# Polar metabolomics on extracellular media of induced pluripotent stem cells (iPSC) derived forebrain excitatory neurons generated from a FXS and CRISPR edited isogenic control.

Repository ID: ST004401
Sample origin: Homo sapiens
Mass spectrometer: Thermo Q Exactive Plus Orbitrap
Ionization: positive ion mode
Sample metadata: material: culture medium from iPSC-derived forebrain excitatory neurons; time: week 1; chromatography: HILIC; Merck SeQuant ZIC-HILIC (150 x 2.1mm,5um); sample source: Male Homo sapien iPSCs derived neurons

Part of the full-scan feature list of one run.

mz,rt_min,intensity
132.102,10.46,1.5e6
86.097,10.49,1.1e6
90.092,10.51,6.3e5
136.062,10.54,5.9e5
123.040,10.56,1.2e6
140.082,10.56,9.3e5
110.072,10.61,1.7e6
128.954,10.61,5.2e5
74.097,10.63,7.0e6
111.056,10.66,5.6e5
105.111,10.66,5.0e5
88.076,10.68,2.7e6
111.092,10.71,5.6e5
116.071,10.73,2.5e6
136.062,10.73,6.7e5
90.092,10.76,6.3e5
74.097,10.80,8.0e6
123.041,10.80,1.1e6
132.102,10.88,1.5e6
111.092,10.93,5.5e5
136.062,10.98,7.5e5
171.149,11.02,2.4e6
74.097,11.07,8.4e6
88.076,11.07,3.1e6
90.092,11.07,6.2e5
111.092,11.07,5.6e5
74.097,11.12,8.3e6
90.092,11.17,6.0e5
74.097,11.22,8.6e6
136.062,11.24,7.3e5
90.092,11.32,6.0e5
123.040,11.39,1.2e6
136.062,11.39,7.5e5
74.097,11.41,9.0e6
90.092,11.41,6.2e5
132.102,11.46,1.3e6
74.097,11.51,8.1e6
74.097,11.66,8.4e6
132.102,11.68,1.4e6
111.092,11.68,6.4e5
74.097,11.70,9.7e6
123.041,11.70,1.1e6
88.076,11.82,3.1e6
111.092,11.82,6.4e5
90.092,11.82,6.4e5
123.040,11.85,1.2e6
74.097,11.92,1.0e7
72.081,11.92,9.7e5
136.062,11.92,6.6e5
128.954,12.14,5.6e5
104.107,12.19,1.3e6
111.092,12.19,6.3e5
132.102,12.24,1.2e6
74.097,12.26,1.1e7
136.062,12.26,6.8e5
90.092,12.26,5.6e5
123.041,12.31,1.2e6
90.092,12.31,6.3e5
132.102,12.33,1.2e6
130.159,12.38,9.5e5
90.092,12.38,6.4e5
104.107,12.41,8.2e5
111.092,12.43,6.3e5
132.102,12.48,1.2e6
104.107,12.48,7.9e5
90.092,12.48,6.0e5
144.982,12.55,1.5e6
104.107,12.55,7.2e5
84.081,12.58,2.8e6
233.149,12.58,8.4e5
251.160,12.60,8.2e6
74.097,12.62,1.2e7
462.248,12.62,7.4e5
114.092,12.62,6.0e5
84.081,12.65,4.3e6
129.102,12.65,5.6e5
88.076,12.67,3.2e6
90.092,12.67,6.0e5
148.116,12.70,1.0e6
147.113,12.72,1.6e7
130.086,12.72,1.1e7
84.081,12.72,5.3e6
358.200,12.72,1.3e6
131.090,12.72,7.5e5
191.103,12.72,7.0e5
191.077,12.72,6.3e5
74.097,12.74,1.0e7
234.077,12.74,1.0e6
129.102,12.74,6.9e5
116.071,12.77,2.6e6
137.071,12.77,1.2e6
74.097,12.82,1.1e7
72.081,12.82,8.8e5
111.092,12.82,6.7e5
136.062,12.82,6.0e5
86.097,12.89,9.2e5
132.102,12.94,1.0e6
74.097,12.96,1.1e7
104.107,12.98,6.1e5
88.076,13.01,3.3e6
